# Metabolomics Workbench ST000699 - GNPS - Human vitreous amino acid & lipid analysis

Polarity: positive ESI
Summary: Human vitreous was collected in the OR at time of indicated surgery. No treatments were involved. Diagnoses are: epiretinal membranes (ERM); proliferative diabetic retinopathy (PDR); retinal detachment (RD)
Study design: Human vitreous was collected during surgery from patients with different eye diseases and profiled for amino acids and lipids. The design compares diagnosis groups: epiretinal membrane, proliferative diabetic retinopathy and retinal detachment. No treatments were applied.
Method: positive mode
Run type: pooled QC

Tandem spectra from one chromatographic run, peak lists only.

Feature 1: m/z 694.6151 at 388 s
# Mass,Height
327.2038,139
579.5339,895
677.5062,52
694.6154,1000

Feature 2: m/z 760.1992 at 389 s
# Mass,Height
184.0721,83
221.0876,98
281.0458,146
281.0684,68
355.0721,207
371.0936,86
371.1101,137
415.0439,75
429.0940,126
460.9487,253
474.9933,171
499.8578,55
549.0225,133
637.0958,631
653.1225,639
656.0073,62
743.1790,83
760.2032,1000

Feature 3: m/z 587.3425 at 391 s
# Mass,Height
59.0671,137
88.1138,424
89.1164,72
197.0688,107
247.0638,120
328.2601,231
384.3139,50
427.2527,1000
527.0164,234

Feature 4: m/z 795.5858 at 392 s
# Mass,Height
579.5330,1000
778.5577,147
795.5825,120

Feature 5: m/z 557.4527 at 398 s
# Mass,Height
59.0627,262
371.2198,73
557.4465,1000

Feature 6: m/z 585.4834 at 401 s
# Mass,Height
59.0623,356
328.2545,38
508.3449,23
585.4767,1000

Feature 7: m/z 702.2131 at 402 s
# Mass,Height
147.0636,178
149.0474,147
221.0869,186
285.0120,182
355.0666,150
357.0707,277
371.1082,449
373.0818,125
400.9863,246
429.0760,161
475.0000,870
489.0476,229
563.0763,435
595.1310,937
651.1275,165
651.1620,187
667.1759,284
702.2168,1000

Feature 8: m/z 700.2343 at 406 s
# Mass,Height
221.0833,70
223.0647,56
266.9980,101
281.0499,206
297.0786,53
341.0186,51
355.0695,806
369.1210,74
371.1017,792
400.9858,136
415.0361,86
429.0894,73
489.0584,83
503.1068,52
519.1349,65
577.1266,184
593.1558,741
700.2318,1000

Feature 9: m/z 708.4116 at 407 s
# Mass,Height
88.1132,164
89.0601,7
133.0847,22
327.2011,58
477.0070,13
593.5181,21
667.2074,45
667.2361,9
708.4112,1000

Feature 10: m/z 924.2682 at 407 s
# Mass,Height
223.0626,16
266.9972,14
281.0507,40
297.0818,20
299.0589,12
341.0161,60
355.0688,243
359.0316,12
371.0992,242
415.0361,12
429.0873,186
445.1192,134
503.1030,30
519.1385,28
889.2272,116
924.2690,1000

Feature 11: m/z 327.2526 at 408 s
# Mass,Height
57.0713,117
57.0783,15
98.9862,71
127.1104,211
152.0629,50
153.0676,63
215.0275,119
224.9786,107
233.0304,46
251.0505,16
327.2510,1000

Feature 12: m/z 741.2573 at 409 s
# Mass,Height
59.0633,254
741.2643,1000

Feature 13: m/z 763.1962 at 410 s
# Mass,Height
184.0722,51
223.0663,49
267.0006,35
282.0482,53
299.0883,66
355.0704,140
356.0648,268
357.0688,203
358.0750,138
371.0952,146
372.1000,205
373.0934,194
374.0977,302
430.0912,34
431.0812,34
431.1105,34
432.0930,68
763.1974,1000

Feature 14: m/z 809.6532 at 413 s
# Mass,Height
184.0723,267
413.2538,17
625.5078,14
626.5017,14
626.5240,101
653.4685,15
722.4717,109
722.5115,11
750.5099,195
806.9984,12
809.6456,1000

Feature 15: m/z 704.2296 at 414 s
# Mass,Height
341.0463,56
343.0195,63
345.0130,47
356.0673,50
357.0648,290
358.0695,135
359.0665,77
363.0400,87
371.0934,114
372.1084,62
373.1024,231
374.1034,169
375.0865,122
447.1153,158
448.1237,72
449.1149,65
523.1617,47
704.2368,1000

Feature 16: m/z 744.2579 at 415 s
# Mass,Height
59.0627,114
59.0733,44
184.0744,111
184.0955,36
603.5220,52
603.5438,109
744.2595,1000

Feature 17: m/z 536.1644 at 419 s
# Mass,Height
147.0657,103
149.0427,56
221.0821,80
223.0658,44
281.0507,909
299.0602,151
326.9629,183
341.0164,110
344.9728,43
359.0211,37
415.0368,297
503.1068,338
519.1371,244
536.1644,1000

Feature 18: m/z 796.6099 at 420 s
# Mass,Height
184.0728,122
607.5653,648
655.5602,28
779.5833,62
796.6195,1000

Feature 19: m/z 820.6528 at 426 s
# Mass,Height
184.0734,117
762.6001,1000
820.6532,170

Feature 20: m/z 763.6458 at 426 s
# Mass,Height
184.0738,1000
185.0768,352
761.1491,96

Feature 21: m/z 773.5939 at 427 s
# Mass,Height
184.0730,186
601.5154,81
725.5068,141
762.5987,1000
773.5924,134

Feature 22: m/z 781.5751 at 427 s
# Mass,Height
230.2483,13
492.2768,9
492.3458,166
511.3109,9
579.5226,9
579.5461,26
598.5529,20
646.4496,54
654.2739,16
722.5471,26
741.4741,9
762.6015,23
779.1213,8
781.5737,1000

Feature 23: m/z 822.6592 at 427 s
# Mass,Height
184.0730,113
763.6002,128
764.6100,1000
784.5909,46
822.6534,370

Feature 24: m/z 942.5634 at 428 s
# Mass,Height
264.2675,151
516.5120,99
534.5222,1000
552.5352,362
784.5847,84
860.5536,55
942.5734,575

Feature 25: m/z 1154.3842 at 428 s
# Mass,Height
184.0803,83
534.5215,141
602.5494,269
762.5978,945
762.6305,99
763.5947,168
784.5726,1000
1154.3928,725

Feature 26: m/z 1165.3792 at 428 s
# Mass,Height
59.0625,64
552.5417,122
610.5696,52
610.6055,265
611.5872,1000
612.5940,902
613.5977,668
784.5815,677
923.8665,57
1026.0076,76
1165.3829,394

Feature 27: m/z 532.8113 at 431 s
# Mass,Height
143.0150,490
327.2486,84
327.2712,84
329.2104,263
329.2263,151
329.2542,50
343.2383,103
353.2663,52
355.2911,258
371.2317,77
371.2511,119
413.2856,56
497.3556,144
515.3477,63
515.4109,1000

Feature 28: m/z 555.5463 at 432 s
# Mass,Height
264.2711,162
265.2719,318
266.2751,261
267.2773,77
284.2848,48
519.5240,92
535.5253,70
537.5350,1000
555.5434,201

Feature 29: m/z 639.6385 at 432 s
# Mass,Height
88.1135,612
264.2687,70
516.5105,26
534.5234,261
552.5366,121
622.3125,143
622.4117,74
639.6383,1000

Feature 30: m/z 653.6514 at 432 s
# Mass,Height
102.1284,741
264.2686,80
265.2668,31
517.5131,30
534.5242,105
535.5302,146
536.5296,330
552.5347,43
554.5443,134
653.6530,1000

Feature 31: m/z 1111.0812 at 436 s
# Mass,Height
558.5424,158
559.5459,207
579.5326,729
580.5372,52
699.4928,41
720.5549,1000
742.5308,573
743.5365,337
1111.0792,582

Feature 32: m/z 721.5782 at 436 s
# Mass,Height
579.5353,104
580.5383,1000

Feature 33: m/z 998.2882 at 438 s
# Mass,Height
221.0851,10
223.0667,16
267.0010,12
281.0503,40
297.0823,12
341.0188,48
355.0697,164
371.1010,200
415.0412,17
429.0889,136
445.1195,132
503.1071,62
519.1295,14
519.1540,10
725.1591,11
947.2086,10
963.2567,91
998.2832,1000

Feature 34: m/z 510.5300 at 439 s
# Mass,Height
59.0618,670
59.0700,144
88.1155,408
256.2245,40
452.4870,213
469.3163,163
469.3362,109
475.4651,219
493.4616,167
493.4957,863
510.5329,1000

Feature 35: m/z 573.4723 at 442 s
# Mass,Height
57.0721,52
59.0620,231
155.1406,76
327.2542,119
328.2557,47
355.2852,269
356.2881,338
383.3136,296
384.3165,1000
412.3492,469

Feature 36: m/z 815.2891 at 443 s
# Mass,Height
59.0635,109
59.0725,22
184.0727,147
219.1792,62
627.2882,22
815.2773,1000

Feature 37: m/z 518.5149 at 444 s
# Mass,Height
57.0741,75
127.1132,156
128.1136,125
151.0977,387
319.2874,122
327.2516,244
328.2588,466
329.2321,70
329.2639,552
355.2813,182
355.2974,104
356.2889,869
357.2270,177
357.2886,1000
421.3461,87
438.3932,89
483.3571,94
518.5115,569

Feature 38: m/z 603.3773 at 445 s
# Mass,Height
88.1138,920
89.1166,516
223.0567,1000
279.1041,630
279.1255,693
335.1790,104
521.3773,560
547.2375,927
550.6191,398

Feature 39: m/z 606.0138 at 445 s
# Mass,Height
159.0805,60
213.1633,59
215.1431,141
223.0516,369
224.0545,66
241.0616,87
243.1722,60
271.2059,312
272.2093,110
279.1149,1000
280.1183,226
297.1258,154
335.1768,622
336.1809,229
343.0860,106
361.0979,75
493.1898,95
549.2496,110

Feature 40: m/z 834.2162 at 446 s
# Mass,Height
223.0625,39
266.9985,33
281.0522,72
297.0890,34
299.0605,24
341.0189,51
355.0696,281
371.1023,300
429.0799,44
429.1007,20
445.1255,101
447.0978,18
503.0999,13
521.1238,18
727.1064,30
834.2191,1000

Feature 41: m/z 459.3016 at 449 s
# Mass,Height
59.0647,60
69.0466,404
235.0537,345
291.1122,608
338.9671,65
347.1773,1000
354.9218,89
398.9786,47
403.2329,614

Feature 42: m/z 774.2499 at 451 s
# Mass,Height
149.0558,17
184.0702,39
223.0610,44
267.0062,17
281.0547,142
297.0782,78
341.0198,146
355.0725,373
371.0974,376
371.1382,21
429.0897,162
445.1167,202
503.1035,74
519.1264,49
519.1504,32
651.1264,82
774.2477,1000

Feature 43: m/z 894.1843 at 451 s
# Mass,Height
221.0862,83
341.0171,65
460.9569,156
549.0270,85
579.1003,128
594.9317,218
608.9828,175
609.0106,62
683.0097,398
697.0601,91
757.0355,76
771.0737,821
787.0828,97
787.1105,468
859.1342,141
877.1611,439
877.1939,67
894.1782,1000

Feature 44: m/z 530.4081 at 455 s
# Mass,Height
57.0721,144
67.0566,65
88.1159,124
127.1115,45
139.1201,70
141.0921,94
155.1438,49
240.9974,123
257.1755,63
327.2563,429
341.1905,146
341.2296,298
341.2616,341
341.2809,110
355.2823,950
369.2291,304
369.2620,1000
369.3012,354

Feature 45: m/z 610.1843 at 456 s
# Mass,Height
221.0843,102
266.9994,80
281.0512,105
355.0704,588
400.9846,67
415.0363,47
489.0564,25
577.1249,28
610.1829,1000

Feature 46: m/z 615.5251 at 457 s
# Mass,Height
268.9932,196
269.9960,109
270.9914,194
281.0457,234
282.0570,134
283.0445,336
355.0747,100
357.0598,257
357.0732,682
358.0685,1000
359.0564,384
359.0786,295
360.0557,164
360.0758,101
404.9882,413
413.2638,135
564.3543,126
613.1992,132

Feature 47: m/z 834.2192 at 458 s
# Mass,Height
221.0866,152
281.0523,80
355.0719,114
415.0410,216
460.9504,88
475.0098,107
489.0456,76
489.0612,73
534.9707,448
549.0325,119
608.9901,203
623.0389,213
697.0468,195
711.1015,414
727.1415,385
799.1685,70
817.1903,995
834.2219,1000

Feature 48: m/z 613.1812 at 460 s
# Mass,Height
221.0866,33
222.0799,20
223.0752,19
224.0834,15
267.0172,17
267.9964,35
281.0508,17
282.0650,45
283.0479,20
328.9612,18
355.0725,51
356.0709,127
357.0686,113
358.0699,166
401.9915,17
402.9813,31
492.0471,15
613.1793,1000

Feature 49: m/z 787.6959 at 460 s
# Mass,Height
125.1079,49
184.0733,1000
209.0195,46
685.4384,57

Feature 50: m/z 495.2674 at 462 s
# Mass,Height
327.0757,85
383.1231,52
383.1535,98
413.2649,1000
439.1890,154
439.2122,70

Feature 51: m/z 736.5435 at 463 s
# Mass,Height
74.0983,63
663.4424,97
736.5403,1000

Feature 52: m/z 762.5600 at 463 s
# Mass,Height
100.1131,74
184.0730,361
663.4520,79
762.5615,1000

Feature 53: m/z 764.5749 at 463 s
# Mass,Height
102.1287,134
579.5336,349
764.5701,1000

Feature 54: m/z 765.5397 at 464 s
# Mass,Height
102.1281,551
103.1299,75
578.6782,42
579.5355,170
580.5388,1000

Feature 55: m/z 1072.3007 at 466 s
# Mass,Height
221.0856,13
281.0514,33
341.0202,31
355.0702,126
371.0992,103
429.0849,98
445.1186,101
503.1071,42
519.1392,27
577.1334,28
607.3957,13
663.4501,15
664.4534,50
815.2086,14
1010.3846,17
1021.2275,27
1037.2701,91
1072.3027,1000

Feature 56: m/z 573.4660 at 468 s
# Mass,Height
59.0623,628
137.1311,46
156.1447,49
356.2801,49
356.2894,313
383.3161,593
384.3206,1000
411.3452,265
412.3463,322
555.5278,62
571.6367,62
571.6469,156

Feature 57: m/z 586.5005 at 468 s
# Mass,Height
57.0732,45
59.0653,46
88.1129,328
313.2796,382
411.3438,61
413.2639,519
425.3554,155
425.3659,119
551.4963,1000
551.5218,53
568.5718,107
569.4185,72
569.5196,179
569.5314,107
586.4982,436

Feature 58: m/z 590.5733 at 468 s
# Mass,Height
59.0615,19
89.0673,31
133.0841,129
195.1238,341
200.2350,108
391.3370,16
590.5657,1000

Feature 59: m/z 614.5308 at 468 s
# Mass,Height
88.1125,523
100.1108,95
281.0107,158
297.0221,36
327.2492,38
355.2798,356
453.4012,67
554.2063,148
563.3449,299
579.3902,202
597.3619,154
614.5242,1000

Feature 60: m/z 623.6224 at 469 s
# Mass,Height
59.0657,89
88.1139,79
233.0751,64
255.2552,67
413.2811,171
623.6288,1000

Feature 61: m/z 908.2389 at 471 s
# Mass,Height
297.0879,39
341.0145,73
355.0680,128
371.1030,130
429.0827,44
445.1091,115
534.9607,54
608.9854,114
623.0328,33
697.0579,107
711.1032,27
785.1279,199
787.9217,25
801.1133,32
801.1584,310
801.1994,38
891.2410,43
908.2347,1000

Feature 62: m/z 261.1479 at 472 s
# Mass,Height
91.0546,57
98.9762,1000
99.9784,242
116.9849,85
140.0019,260
141.0058,198
158.9978,274
159.0340,144
160.0005,232
160.0366,166
177.0072,90
178.0070,113
200.0218,64
201.0100,64
201.0300,128
201.0613,133
220.0587,103
261.1517,82

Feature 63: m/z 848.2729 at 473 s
# Mass,Height
223.0607,23
267.0002,28
281.0509,60
297.0802,28
341.0195,94
355.0699,307
371.1006,337
429.0881,158
445.1200,200
503.1049,30
519.1389,44
593.1617,20
848.2704,1000

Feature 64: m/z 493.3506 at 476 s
# Mass,Height
102.1281,515
103.1308,131
327.2554,98
349.2326,133
363.1779,28
364.1724,25
364.1899,22
388.9479,21
476.2999,60
493.3486,1000

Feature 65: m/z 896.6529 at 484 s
# Mass,Height
184.0693,45
219.1746,1000
219.2070,66
505.4425,50
618.5161,111
784.5209,509
840.5952,194

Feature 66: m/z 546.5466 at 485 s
# Mass,Height
89.0612,126
133.0894,36
151.0968,402
155.1455,39
329.2529,57
333.2979,64
347.3089,44
355.2951,207
356.2860,477
357.2278,59
357.2895,421
383.3237,153
384.3226,413
385.2717,46
385.3194,463
427.2982,97
529.3795,54
546.5399,1000

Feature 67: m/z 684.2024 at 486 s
# Mass,Height
207.0326,29
221.0842,81
266.9992,28
281.0515,49
295.1018,23
341.0190,265
355.0708,207
359.0277,41
400.9850,35
429.0892,458
489.0543,19
684.2022,1000

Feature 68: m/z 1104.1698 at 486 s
# Mass,Height
594.9406,59
742.9734,93
788.8808,75
788.9248,41
802.9213,69
876.9378,127
876.9700,117
890.9958,101
965.0339,550
981.0613,468
981.1554,61
997.0872,1000
997.1567,41
1053.0885,134
1069.1302,77
1069.1559,131
1104.1555,681

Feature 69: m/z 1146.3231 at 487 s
# Mass,Height
267.0003,12
281.0507,25
295.0953,15
297.0733,11
341.0148,10
341.0251,25
355.0681,97
371.1011,104
429.0888,99
445.1178,102
503.1019,35
519.1334,33
519.1494,17
651.1638,16
873.2026,9
1095.2837,17
1111.2898,110
1146.3270,1000

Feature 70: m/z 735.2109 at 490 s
# Mass,Height
69.0467,349
328.0922,94
570.7765,49
735.2120,1000

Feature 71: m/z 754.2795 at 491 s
# Mass,Height
88.1132,896
754.2827,1000

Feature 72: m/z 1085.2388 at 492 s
# Mass,Height
553.4564,1000
554.4605,866
1085.2400,162

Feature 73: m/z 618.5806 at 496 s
# Mass,Height
88.0761,83
88.1135,979
228.2680,93
618.5787,1000

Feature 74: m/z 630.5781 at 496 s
# Mass,Height
88.1135,38
95.0848,20
100.1141,118
373.0908,52
384.3211,53
385.3233,53
411.3559,28
412.3469,160
413.3490,120
440.3864,86
441.3901,14
469.4055,29
469.4158,44
613.4648,76
630.5745,1000
